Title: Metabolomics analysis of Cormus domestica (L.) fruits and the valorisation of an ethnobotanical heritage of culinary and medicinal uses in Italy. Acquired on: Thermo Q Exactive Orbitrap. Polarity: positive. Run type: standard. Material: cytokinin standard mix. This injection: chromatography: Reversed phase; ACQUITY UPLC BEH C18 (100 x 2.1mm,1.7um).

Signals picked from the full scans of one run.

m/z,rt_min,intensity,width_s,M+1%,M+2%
158.9629,0.30,1.1e7,4,-,-
140.9522,0.30,1.1e7,4,-,-
160.9597,0.30,6.4e6,4,13,67
142.9492,0.30,6.2e6,4,-,-
144.9477,0.30,5.8e6,2,-,-
161.9693,0.30,4.2e6,7,-,-
174.9753,0.30,3.7e6,2,-,-
181.9787,0.30,2.8e6,4,-,-
149.9526,0.30,1.1e7,4,-,-
151.9494,0.30,6.3e6,4,12,67
102.9701,0.30,6.1e6,17,-,-
121.9660,0.30,5.9e6,6,-,-
141.9584,0.30,4.7e6,2,-,-
167.9631,0.30,4.6e6,4,-,-
184.9852,0.30,3.3e6,8,-,-
143.9588,0.30,3.1e6,8,-,-
144.9819,0.30,3.0e6,7,-,-
135.9816,0.30,2.9e6,6,-,-
116.9717,0.30,2.7e6,7,-,-
169.9600,0.30,2.7e6,5,-,-
123.9642,0.30,2.6e6,6,-,-
141.9584,0.39,7.2e6,4,2,-
132.9580,0.39,6.7e6,9,-,-
150.9686,0.39,5.6e6,13,-,-
159.9689,0.39,3.5e6,13,-,-
104.9632,0.39,3.2e6,228,-,-
149.0024,0.40,1.9e7,2,3,-
111.0231,0.40,1.3e7,2,-,-
125.0387,0.40,1.2e7,2,2,-
121.0074,0.40,8.1e6,2,-,-
139.0180,0.40,7.0e6,2,-,-
167.0128,0.40,4.4e6,3,-,-
153.0336,0.40,3.4e6,2,-,-
93.0125,0.40,2.7e6,2,-,-
116.9858,0.41,3.3e7,2,2,2
102.9701,0.41,3.0e7,2,1,-
134.9963,0.41,2.1e7,2,2,-
120.9807,0.41,1.7e7,2,-,-
182.9022,0.41,1.1e7,2,-,-
148.9756,0.41,1.0e7,2,-,-
149.0119,0.41,6.4e6,2,-,-
162.9911,0.41,6.1e6,2,-,-
119.0188,0.41,5.3e6,3,7,14
133.0344,0.41,3.0e6,2,14,18
84.9596,0.41,1.9e7,2,-,-
130.9650,0.41,7.8e6,2,-,-
125.9861,0.41,5.6e6,2,4,-
143.9966,0.41,3.1e6,2,-,-
90.9765,0.44,3.3e6,2,-,-
172.9922,0.47,2.6e6,33,-,-
118.0861,0.48,7.8e6,182,-,-
102.1276,0.49,3.0e7,2,7,-
136.0616,0.49,5.1e6,1,-,-
152.0471,0.49,2.5e6,2,-,-
194.1174,0.50,1.2e7,2,11,-
178.1224,0.50,1.0e7,2,11,-
236.1140,0.50,7.8e6,1,12,-
122.0963,0.52,1.8e7,3,9,10
129.0520,0.52,1.5e7,3,4,-
116.9858,0.52,7.8e6,3,2,-
164.9843,0.52,4.3e6,6,-,-
118.9789,0.52,3.4e6,6,-,-
149.0119,0.52,3.2e6,5,-,-
196.0027,0.52,2.9e6,6,-,-
173.9846,0.52,2.5e6,9,-,-
116.9857,0.56,6.1e6,33,-,-
102.9701,0.63,4.2e6,9,-,-
102.9701,0.67,4.2e6,3,-,-
187.0078,0.68,2.8e6,175,-,-
102.9701,0.76,4.1e6,6,-,-
144.9820,0.76,2.6e6,2,-,-
102.9701,0.84,4.1e6,8,-,-
283.2630,0.85,2.5e6,187,-,-
102.9701,0.96,4.0e6,4,-,-
102.9701,1.00,4.2e6,3,-,-
102.9701,1.07,4.2e6,11,-,-
102.9701,1.22,3.9e6,2,-,-
102.9701,1.29,4.2e6,8,-,-
102.9701,1.76,4.5e6,45,-,-
255.2315,2.07,3.2e6,186,-,-
116.9858,2.18,4.6e6,72,-,-
102.9701,2.30,4.2e6,19,-,-
116.9858,2.51,5.7e6,14,-,-
102.9701,2.51,3.8e6,4,-,-
102.9701,2.68,3.5e6,1,-,-
116.9858,2.69,6.8e6,10,-,-
116.9858,2.72,6.8e6,2,-,-
116.9858,2.84,7.8e6,7,-,-
116.9858,2.90,8.3e6,3,-,-
122.0963,2.90,5.8e6,49,-,-
116.9858,2.96,8.6e6,3,-,-
102.9701,2.96,3.4e6,4,-,-
134.9962,3.00,4.7e6,6,-,-
116.9857,3.00,8.6e6,3,-,-
220.1190,3.04,9.5e8,9,11,-
242.1009,3.04,1.8e7,8,11,-
136.0615,3.04,1.7e7,9,4,-
221.1163,3.04,1.6e7,9,7,-
202.1084,3.04,4.6e6,4,11,-
461.2126,3.04,2.5e6,3,18,-
116.9857,3.07,8.9e6,4,-,-
116.9858,3.19,9.4e6,7,-,-
102.9701,3.19,2.9e6,2,-,-
116.9858,3.22,1.0e7,2,-,-
130.1589,3.26,2.3e7,22,-,-
102.9701,3.26,2.8e6,10,-,-
102.9701,3.37,2.6e6,2,-,-
116.9858,3.43,1.1e7,12,-,-
102.9701,3.47,2.5e6,6,-,-
130.1589,3.50,2.4e7,12,-,-
116.9858,3.51,1.2e7,4,-,-
134.9963,3.54,5.6e6,31,-,-
130.1589,3.57,2.3e7,3,-,-
116.9858,3.58,1.1e7,3,-,-
130.1589,3.61,2.6e7,3,-,-
116.9858,3.62,1.2e7,2,-,-
130.1589,3.66,2.6e7,1,-,-
116.9858,3.66,1.2e7,2,-,-
130.1589,3.69,2.5e7,3,-,-
116.9858,3.69,1.3e7,3,-,-
116.9858,3.73,1.3e7,2,-,-
130.1589,3.78,2.6e7,2,-,-
114.0912,3.78,2.5e6,75,-,-
134.9963,3.79,5.8e6,16,-,-
116.9858,3.86,1.3e7,7,-,-
134.9963,3.87,5.7e6,2,-,-
116.9858,3.88,1.5e7,4,-,-
125.0388,3.88,3.3e6,301,-,-
254.0437,3.88,2.8e6,3,-,-
216.0878,3.89,7.3e8,3,11,-
217.0850,3.89,1.2e7,3,8,-
238.0697,3.89,1.0e7,3,10,-
81.0335,3.89,8.9e6,3,6,-
148.0616,3.89,6.8e6,3,6,-
282.2791,3.91,2.1e7,32,-,-
134.9963,3.91,5.6e6,1,-,-
130.1589,3.92,3.2e7,10,8,-
116.9857,3.94,1.4e7,2,-,-
134.9963,3.98,5.6e6,5,-,-
134.9963,4.01,5.8e6,2,-,-
283.2823,4.04,4.2e6,129,9,-
352.1614,4.04,2.8e8,3,16,2
374.1431,4.04,1.1e7,4,16,2
116.9858,4.06,1.5e7,7,-,-
248.1139,4.07,2.5e6,3,12,-
134.9963,4.36,6.4e6,22,-,-
116.9858,4.37,1.6e7,20,-,-
116.9858,4.41,1.6e7,2,-,-
116.9858,4.51,1.7e7,6,-,-
134.9963,4.57,6.4e6,35,-,-
207.0990,4.59,4.5e6,18,11,-
116.9858,4.61,1.7e7,5,-,-
169.1221,4.63,3.1e6,20,11,-
209.1147,4.63,9.6e6,19,12,-
123.1167,4.64,8.0e6,19,10,-
116.9858,4.67,1.7e7,4,-,-
215.1251,4.68,3.4e6,19,-,-
116.9858,4.71,1.8e7,2,-,-
116.9858,4.74,1.8e7,2,-,-
116.9858,4.77,1.8e7,4,-,-
116.9858,4.92,1.9e7,7,-,-
116.9858,4.98,1.9e7,2,-,-
210.1098,4.99,3.3e6,3,10,-
170.1173,4.99,3.0e6,3,10,-
116.9858,5.01,2.0e7,3,-,-
116.9858,5.08,2.0e7,3,-,-
241.0681,5.10,6.5e7,10,10,1
159.0650,5.10,2.9e7,10,8,1
257.0419,5.10,4.5e6,10,9,8
236.1128,5.11,2.6e7,10,9,1
264.1440,5.11,6.0e6,10,-,-
116.9858,5.12,2.1e7,2,-,-
116.9858,5.16,2.0e7,4,-,-
116.9858,5.25,2.0e7,5,-,-
116.9858,5.29,2.0e7,2,-,-
116.9858,5.32,2.1e7,2,-,-
196.0027,5.32,4.5e6,303,-,-
116.9858,5.39,2.1e7,5,-,-
116.9858,5.45,2.2e7,3,-,-
237.1095,5.48,3.8e6,8,-,-
116.9858,5.54,2.2e7,5,-,-
116.9858,5.61,2.3e7,7,-,-
229.1408,5.67,5.6e6,12,-,-
116.9858,5.74,2.3e7,6,-,-
195.0989,5.75,2.9e6,9,10,-
163.1326,5.83,4.8e6,9,9,-
273.1670,5.86,3.7e6,8,12,-
185.1147,5.88,1.6e7,9,-,-
116.9858,5.91,2.4e7,6,-,-
116.9858,5.92,2.4e7,4,-,-
257.1356,5.93,2.8e6,6,10,-
107.0854,5.94,5.2e6,20,9,-
223.1303,5.95,1.7e7,14,12,-
129.0520,5.95,6.7e6,327,-,-
123.1167,5.95,1.4e7,16,10,-
169.1221,5.95,4.9e6,13,-,-
151.1115,5.95,4.2e6,11,11,-
172.2057,5.98,6.2e6,5,12,-
242.2839,6.04,3.3e6,3,18,-
116.9858,6.06,2.5e7,7,-,-
